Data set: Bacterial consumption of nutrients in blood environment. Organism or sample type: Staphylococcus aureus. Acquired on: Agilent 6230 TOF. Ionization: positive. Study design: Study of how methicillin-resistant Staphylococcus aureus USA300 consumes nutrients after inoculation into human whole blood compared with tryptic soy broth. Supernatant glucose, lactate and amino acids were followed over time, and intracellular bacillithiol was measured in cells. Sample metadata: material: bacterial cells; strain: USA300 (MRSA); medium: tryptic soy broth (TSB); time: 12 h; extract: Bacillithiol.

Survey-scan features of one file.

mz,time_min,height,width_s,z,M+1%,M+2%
253.136,11.22,1.6e4,9,-,-,-
324.195,11.22,1.2e4,12,-,-,-
86.096,11.22,1.0e4,23,-,-,-
61.051,11.23,1.2e4,56,-,-,-
321.151,11.23,9.2e3,25,-,-,-
425.189,11.23,7.2e3,12,-,-,-
377.174,11.23,7.2e3,7,-,-,-
452.221,11.23,5.9e3,6,-,-,-
262.098,11.25,2.6e4,56,-,-,-
264.109,11.25,2.5e4,6,-,-,-
193.101,11.25,9.6e3,214,-,-,-
339.213,11.25,7.9e3,69,-,-,-
350.192,11.25,7.1e3,11,-,-,-
231.147,11.25,6.3e3,9,-,-,-
315.307,11.27,2.8e4,4,-,-,-
305.165,11.27,2.0e4,139,-,-,-
143.120,11.27,2.0e4,122,-,-,-
625.446,11.27,1.3e4,8,1,39,-
252.173,11.27,1.2e4,7,-,-,-
304.155,11.28,4.8e4,6,-,-,-
396.169,11.28,3.8e4,6,-,-,-
191.107,11.28,2.7e4,6,-,-,-
412.153,11.28,9.9e3,53,-,-,-
310.207,11.28,8.9e3,12,-,-,-
413.166,11.28,8.6e3,4,-,-,-
399.253,11.28,6.7e3,40,-,-,-
553.282,11.28,6.0e3,5,-,-,-
293.180,11.30,7.7e3,23,-,-,-
1067.445,11.32,1.6e4,5,1,51,-
340.158,11.32,1.5e4,5,-,-,-
61.055,11.32,1.3e4,14,-,-,-
159.590,11.32,1.0e4,6,-,-,-
889.376,11.32,9.6e3,5,-,-,-
879.444,11.32,9.0e3,8,1,53,-
367.178,11.33,3.8e4,5,-,-,-
170.133,11.33,3.7e4,7,-,-,-
413.272,11.33,1.6e4,5,-,-,-
679.319,11.33,1.3e4,8,1,38,-
739.336,11.33,1.0e4,6,-,-,-
468.225,11.35,2.7e4,5,-,-,-
266.169,11.35,1.9e4,7,-,-,-
322.190,11.35,1.1e4,23,-,-,-
624.329,11.35,9.6e3,6,1,40,-
810.374,11.35,7.7e3,7,-,-,-
393.309,11.35,7.1e3,9,-,-,-
365.184,11.35,6.6e3,39,-,-,-
664.120,11.37,2.7e4,13,1,25,-
332.570,11.37,9.8e3,13,-,-,-
708.083,11.37,9.2e3,13,-,-,-
686.102,11.38,1.6e4,15,1,33,-
83.052,11.38,1.2e4,9,-,-,-
454.212,11.38,1.2e4,4,-,-,-
695.316,11.38,9.2e3,6,-,-,-
275.160,11.38,6.5e3,7,-,-,-
322.187,11.40,1.4e4,16,-,-,-
509.254,11.40,9.3e3,9,-,-,-
193.099,11.40,9.0e3,7,-,-,-
245.165,11.40,7.9e3,6,-,-,-
429.177,11.40,7.1e3,13,-,-,-
389.143,11.42,8.3e3,51,-,-,-
299.052,11.42,8.2e3,45,-,-,-
722.328,11.42,6.4e3,4,-,-,-
766.353,11.42,6.4e3,6,-,-,-
322.111,11.43,2.7e4,7,-,-,-
219.141,11.43,9.6e3,5,-,-,-
867.396,11.43,6.9e3,5,-,-,-
147.074,11.45,3.3e4,139,-,-,-
166.135,11.45,2.5e4,14,-,-,-
186.163,11.45,1.7e4,7,-,-,-
99.041,11.45,1.1e4,67,-,-,-
243.141,11.45,6.7e3,10,-,-,-
342.123,11.45,6.4e3,23,-,-,-
318.244,11.45,6.1e3,17,-,-,-
165.104,11.47,2.1e4,73,-,-,-
402.214,11.47,6.4e3,4,-,-,-
288.198,11.48,2.3e4,6,-,-,-
94.065,11.48,7.2e3,57,-,-,-
285.083,11.48,6.3e3,37,-,-,-
265.133,11.50,2.1e4,6,-,-,-
125.105,11.50,1.9e4,7,-,-,-
265.181,11.50,1.1e4,14,-,-,-
208.148,11.50,7.4e3,10,-,-,-
447.181,11.50,7.3e3,50,-,-,-
320.142,11.52,1.5e4,26,-,-,-
151.085,11.52,1.4e4,74,-,-,-
351.065,11.52,1.2e4,50,-,-,-
681.333,11.52,1.2e4,9,-,-,-
350.193,11.52,7.3e3,4,-,-,-
580.317,11.52,6.8e3,11,-,-,-
511.197,11.52,6.3e3,18,-,-,-
212.180,11.53,2.4e4,9,-,-,-
348.307,11.53,1.5e4,5,-,-,-
295.212,11.53,7.4e3,33,-,-,-
149.020,11.55,4.9e4,64,-,-,-
341.119,11.55,4.0e4,47,-,-,-
110.058,11.55,3.4e4,130,-,-,-
543.157,11.55,3.2e4,44,1,24,15
752.376,11.55,1.1e4,6,1,50,-
325.110,11.55,8.1e3,27,-,-,-
358.235,11.55,5.9e3,8,-,-,-
357.223,11.57,2.7e4,7,2,44,-
749.398,11.57,1.5e4,7,-,-,-
185.119,11.57,1.5e4,38,-,-,-
751.390,11.57,1.1e4,6,-,-,-
637.307,11.57,9.5e3,7,-,-,-
586.433,11.57,8.3e3,5,2,70,-
757.446,11.57,7.8e3,9,-,-,-
191.052,11.57,7.3e3,56,-,-,-
184.104,11.57,6.9e3,5,-,-,-
779.433,11.57,6.5e3,8,1,50,-
852.476,11.57,6.4e3,6,-,-,-
274.182,11.58,3.9e4,6,-,-,-
207.065,11.58,2.7e4,65,-,-,-
724.339,11.58,1.8e4,6,-,-,-
429.171,11.58,7.0e3,10,-,-,-
597.418,11.58,6.5e3,6,-,-,-
111.042,11.60,2.5e4,66,-,-,-
795.374,11.60,1.7e4,6,1,40,-
296.166,11.60,1.5e4,8,-,-,-
136.127,11.60,6.6e3,15,-,-,-
375.112,11.62,6.5e3,47,-,-,-
200.044,11.63,3.3e4,6,-,-,-
219.090,11.63,3.2e4,6,-,-,-
236.107,11.63,2.0e4,6,-,-,-
460.129,11.63,1.6e4,5,-,-,-
438.147,11.63,1.2e4,5,-,-,-
416.164,11.63,9.4e3,6,-,-,-
465.364,11.63,8.1e3,6,-,-,-
679.385,11.63,8.1e3,8,-,-,-
657.398,11.63,7.1e3,6,-,-,-
183.164,11.65,2.0e4,9,-,-,-
246.147,11.65,1.6e4,4,-,-,-
273.173,11.65,8.7e3,16,-,-,-
301.255,11.65,6.8e3,5,-,-,-
852.397,11.67,8.4e3,5,-,-,-
630.435,11.67,8.0e3,5,-,-,-
431.174,11.67,7.6e3,37,-,-,-
510.198,11.67,6.7e3,4,-,-,-
408.315,11.67,6.3e3,21,-,-,-
316.223,11.67,5.7e3,9,-,-,-
278.198,11.68,4.9e4,6,-,-,-
253.207,11.68,1.4e4,13,-,-,-
577.351,11.70,3.7e4,6,-,-,-
435.206,11.70,3.0e4,11,-,-,-
457.190,11.70,1.9e4,6,-,-,-
238.134,11.70,1.8e4,5,-,-,-
278.694,11.70,1.6e4,6,-,-,-
304.127,11.70,1.5e4,18,-,-,-
255.150,11.70,1.4e4,4,-,-,-
578.364,11.70,1.4e4,6,-,-,-
386.291,11.70,1.3e4,5,-,-,-
314.188,11.70,1.1e4,6,-,-,-
199.132,11.70,9.0e3,5,-,-,-
255.067,11.70,8.4e3,4,-,-,-
564.215,11.70,7.2e3,5,-,-,-
751.354,11.70,6.5e3,6,-,-,-
282.149,11.72,3.4e4,6,-,-,-
266.169,11.72,1.3e4,8,-,-,-
222.162,11.72,1.2e4,7,-,-,-
178.129,11.72,9.3e3,27,-,-,-
205.135,11.72,9.1e3,9,-,-,-
436.217,11.72,7.4e3,10,-,-,-
365.190,11.72,6.2e3,11,-,-,-
381.212,11.72,6.2e3,24,-,-,-
520.348,11.72,5.6e3,65,-,-,-
454.215,11.73,1.2e4,4,-,-,-
177.065,11.73,1.1e4,6,-,-,-
432.233,11.73,1.0e4,4,-,-,-
437.151,11.73,8.5e3,4,-,-,-
413.328,11.73,6.0e3,20,-,-,-
148.074,11.73,5.9e3,6,-,-,-
223.161,11.75,2.8e4,9,-,-,-
115.086,11.75,2.7e4,7,-,-,-
196.106,11.75,1.6e4,6,-,-,-
251.192,11.75,1.5e4,10,-,-,-
434.175,11.75,1.2e4,4,-,-,-
250.184,11.75,1.1e4,51,-,-,-
265.186,11.75,7.9e3,9,-,-,-
213.122,11.75,7.5e3,10,-,-,-
465.263,11.75,6.4e3,10,-,-,-
349.191,11.77,7.5e3,9,-,-,-
286.183,11.77,7.1e3,7,-,-,-
263.190,11.77,6.6e3,8,-,-,-
246.149,11.78,2.0e4,7,-,-,-
429.180,11.78,1.5e4,8,-,-,-
322.190,11.78,1.1e4,22,-,-,-
509.123,11.78,5.7e3,4,-,-,-
686.401,11.80,4.9e4,5,1,43,-
191.082,11.80,4.1e4,5,-,-,-
598.337,11.80,3.7e4,5,-,-,-
315.207,11.80,3.1e4,5,-,-,-
451.168,11.80,2.4e4,5,-,-,-
359.172,11.80,2.2e4,5,-,-,-
708.383,11.80,1.3e4,7,1,52,-
765.417,11.80,1.2e4,9,1,51,-
232.110,11.80,1.1e4,15,-,-,-
620.318,11.80,9.8e3,7,-,-,-
203.144,11.80,9.6e3,8,-,-,-
218.157,11.80,9.5e3,28,-,-,-
221.154,11.80,9.0e3,6,-,-,-
